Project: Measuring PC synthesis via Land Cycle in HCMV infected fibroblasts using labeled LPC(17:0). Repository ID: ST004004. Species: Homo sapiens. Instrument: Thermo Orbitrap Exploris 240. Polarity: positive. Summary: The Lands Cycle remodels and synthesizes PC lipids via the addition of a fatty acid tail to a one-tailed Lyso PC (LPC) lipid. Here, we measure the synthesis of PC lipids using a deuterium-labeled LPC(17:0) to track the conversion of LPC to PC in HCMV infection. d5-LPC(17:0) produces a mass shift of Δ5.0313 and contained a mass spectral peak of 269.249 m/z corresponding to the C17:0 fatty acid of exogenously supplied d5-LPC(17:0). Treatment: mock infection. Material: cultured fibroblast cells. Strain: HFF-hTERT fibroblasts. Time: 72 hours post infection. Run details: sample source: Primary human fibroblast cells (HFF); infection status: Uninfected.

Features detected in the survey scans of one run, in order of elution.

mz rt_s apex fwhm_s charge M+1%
295.190 1589 6.2e4 18 - -
436.269 1590 2.8e5 88 - -
277.180 1590 7.6e4 26 - -
484.269 1591 2.2e5 19 - -
464.264 1591 5.7e4 20 1 39
587.366 1591 4.1e4 11 - -
357.147 1594 5.0e4 9 - -
479.320 1595 8.9e4 20 1 25
565.353 1595 5.5e4 5 2 66
587.868 1595 4.5e4 3 - -
573.440 1595 3.9e4 21 - -
358.201 1595 4.2e5 84 - -
221.117 1595 1.0e5 25 - -
502.353 1595 7.9e4 57 - -
424.218 1595 6.1e4 14 - -
543.340 1595 4.9e4 8 2 68
720.411 1595 4.2e4 11 1 69
363.157 1596 5.3e4 44 - -
521.327 1596 4.4e4 7 - -
660.353 1596 3.9e4 11 - -
602.447 1596 3.9e4 13 - -
453.225 1596 7.0e4 14 - -
527.320 1596 4.3e4 12 - -
661.493 1596 3.9e4 17 - -
418.259 1597 2.7e5 33 1 26
478.316 1597 2.5e5 31 - -
423.214 1597 2.1e5 24 - -
359.205 1597 1.1e5 26 - -
302.305 1597 5.7e4 6 - -
688.520 1597 5.5e4 12 - -
848.516 1597 5.5e4 8 1 64
936.568 1597 4.7e4 9 1 65
477.301 1597 4.3e4 9 2 45
616.463 1598 1.1e5 14 1 35
704.515 1598 5.9e4 9 1 50
892.542 1598 5.6e4 9 1 48
467.262 1598 5.6e4 11 - -
660.489 1598 8.5e4 14 - -
309.206 1598 7.2e4 13 - -
448.269 1598 6.4e4 20 - -
327.078 1598 5.5e4 14 - -
514.395 1598 4.7e4 11 - -
483.272 1599 1.7e5 14 - -
804.489 1599 6.0e4 8 1 60
678.479 1599 5.5e4 13 - -
251.164 1599 5.2e4 38 - -
718.531 1599 4.8e4 14 1 50
558.421 1599 4.4e4 18 - -
573.860 1599 4.4e4 11 - -
466.259 1600 1.6e5 20 - -
528.411 1600 1.3e5 16 1 37
572.437 1600 1.3e5 11 - -
674.505 1600 7.8e4 13 - -
371.163 1600 7.3e4 11 1 28
562.410 1600 6.1e4 11 1 39
610.410 1600 5.6e4 11 1 43
223.064 1600 5.4e4 25 - -
760.463 1600 5.4e4 12 1 56
661.411 1600 3.9e4 7 2 55
471.214 1601 9.5e4 16 - -
531.272 1601 7.1e4 20 - -
551.344 1601 5.4e4 7 2 63
526.316 1601 1.5e5 14 - -
484.384 1601 1.3e5 14 1 34
550.353 1601 6.4e4 23 - -
595.372 1601 6.1e4 4 - -
617.385 1601 5.2e4 8 2 77
586.452 1602 1.3e5 17 1 36
630.479 1602 1.3e5 13 1 30
299.062 1602 7.3e4 43 - -
574.316 1602 6.7e4 17 - -
702.400 1602 6.5e4 14 1 69
716.437 1602 5.7e4 5 - -
399.251 1602 5.1e4 12 - -
385.179 1602 4.5e4 12 - -
634.453 1602 4.1e4 13 - -
628.385 1602 3.9e4 5 - -
600.468 1603 6.5e4 11 - -
642.342 1603 6.3e4 12 - -
529.332 1603 5.8e4 5 - -
330.337 1603 5.4e4 9 - -
952.579 1603 5.2e4 9 - -
762.458 1603 4.6e4 12 - -
996.604 1603 4.4e4 11 - -
542.426 1603 1.3e5 16 - -
414.263 1603 7.5e4 8 - -
440.358 1603 6.9e4 16 1 34
573.358 1603 5.1e4 10 - -
644.494 1603 4.7e4 16 - -
675.508 1603 4.4e4 14 - -
1040.631 1603 4.4e4 9 - -
909.555 1603 4.0e4 12 - -
396.332 1604 6.4e4 15 - -
430.259 1604 4.7e4 14 - -
643.346 1604 4.3e4 12 - -
767.413 1605 4.2e4 10 1 67
313.143 1605 4.0e4 8 - -
543.429 1605 4.3e4 12 - -
498.400 1606 9.8e4 18 1 33
454.374 1606 8.4e4 13 1 34
476.301 1606 5.0e4 9 - -
335.279 1606 4.3e4 12 - -
601.472 1606 4.3e4 3 - -
953.582 1606 4.2e4 12 - -
403.233 1607 1.2e5 13 1 29
556.442 1607 8.3e4 13 1 34
410.348 1607 7.4e4 16 - -
908.552 1607 6.8e4 10 - -
329.160 1607 5.5e4 10 - -
746.563 1607 3.9e4 14 - -
425.214 1607 9.2e4 10 - -
512.415 1607 7.6e4 16 - -
504.353 1607 7.5e4 11 - -
864.526 1607 5.2e4 11 - -
503.107 1607 4.2e4 37 - -
500.394 1608 2.4e5 14 - -
658.510 1608 8.3e4 14 - -
576.418 1608 5.1e4 8 - -
228.232 1608 4.4e4 20 - -
363.172 1608 4.0e4 11 - -
475.297 1608 1.3e5 11 - -
614.484 1608 1.2e5 14 1 40
497.279 1608 8.8e4 10 - -
492.323 1608 7.0e4 11 - -
702.536 1608 6.1e4 9 1 39
820.500 1608 5.9e4 10 1 52
865.529 1608 4.8e4 4 - -
209.117 1609 1.6e5 89 - -
358.368 1609 1.4e5 14 1 36
519.261 1609 6.2e4 9 - -
424.363 1609 4.7e4 13 - -
571.461 1609 4.6e4 18 - -
671.532 1609 4.4e4 7 - -
490.316 1609 4.3e4 13 - -
349.295 1609 4.1e4 13 - -
776.474 1611 4.7e4 11 - -
570.457 1612 1.6e5 13 - -
526.431 1612 1.6e5 16 1 30
468.389 1612 6.9e4 16 1 33
430.389 1612 6.2e4 9 - -
672.526 1612 5.8e4 13 1 52
628.499 1612 1.0e5 11 - -
501.398 1612 8.4e4 14 - -
716.552 1612 4.7e4 4 - -
538.316 1612 4.4e4 11 - -
482.405 1615 1.3e5 18 - -
438.379 1617 1.2e5 16 - -
540.447 1617 1.1e5 15 1 35
584.473 1617 1.1e5 13 1 32
452.395 1617 9.9e4 11 1 27
520.363 1617 8.7e4 9 - -
372.347 1617 6.6e4 16 - -
251.047 1617 8.0e4 19 - -
469.220 1617 6.9e4 11 - -
394.353 1617 5.5e4 14 - -
354.270 1617 4.9e4 13 - -
395.226 1618 9.0e4 81 - -
258.270 1618 8.8e4 21 - -
622.515 1618 9.5e4 6 1 41
447.347 1618 4.5e4 21 - -
615.957 1618 4.1e4 6 - -
396.347 1619 5.0e4 17 - -
353.266 1620 1.6e5 14 - -
496.421 1620 1.0e5 14 - -
906.260 1620 5.1e4 57 - -
279.249 1620 5.0e4 18 - -
628.195 1620 6.5e4 6 1 49
331.284 1621 4.7e4 14 - -
615.455 1622 4.7e4 8 - -
408.368 1622 4.5e4 14 - -
593.442 1623 4.2e4 7 2 109
571.429 1623 3.9e4 6 - -
398.363 1624 3.4e5 14 1 28
278.245 1624 3.0e5 18 - -
313.274 1624 9.7e4 17 - -
420.345 1624 9.7e4 14 - -
380.352 1626 7.9e4 13 - -
282.279 1627 7.9e4 20 - -
397.292 1627 4.8e4 34 - -
382.171 1628 4.4e4 41 - -
405.210 1629 4.1e4 6 - -
702.213 1631 7.0e4 5 1 62
307.280 1632 6.2e4 13 - -
341.305 1634 1.6e5 12 1 24
483.347 1634 9.3e4 12 1 39
282.222 1634 4.2e4 8 - -
381.298 1635 3.1e5 11 1 23
359.316 1636 1.3e5 12 - -
437.324 1636 4.5e4 14 - -
306.277 1636 2.5e5 14 - -
397.331 1637 7.6e4 46 - -
381.167 1637 1.5e5 89 - -
440.302 1637 4.1e4 32 - -
503.356 1638 4.8e4 13 - -
568.363 1639 7.9e4 28 1 47
310.310 1639 7.2e4 16 - -
363.253 1639 6.2e4 11 - -
212.201 1639 5.1e4 35 - -
442.295 1639 4.4e4 5 - -
404.207 1639 1.3e5 86 - -
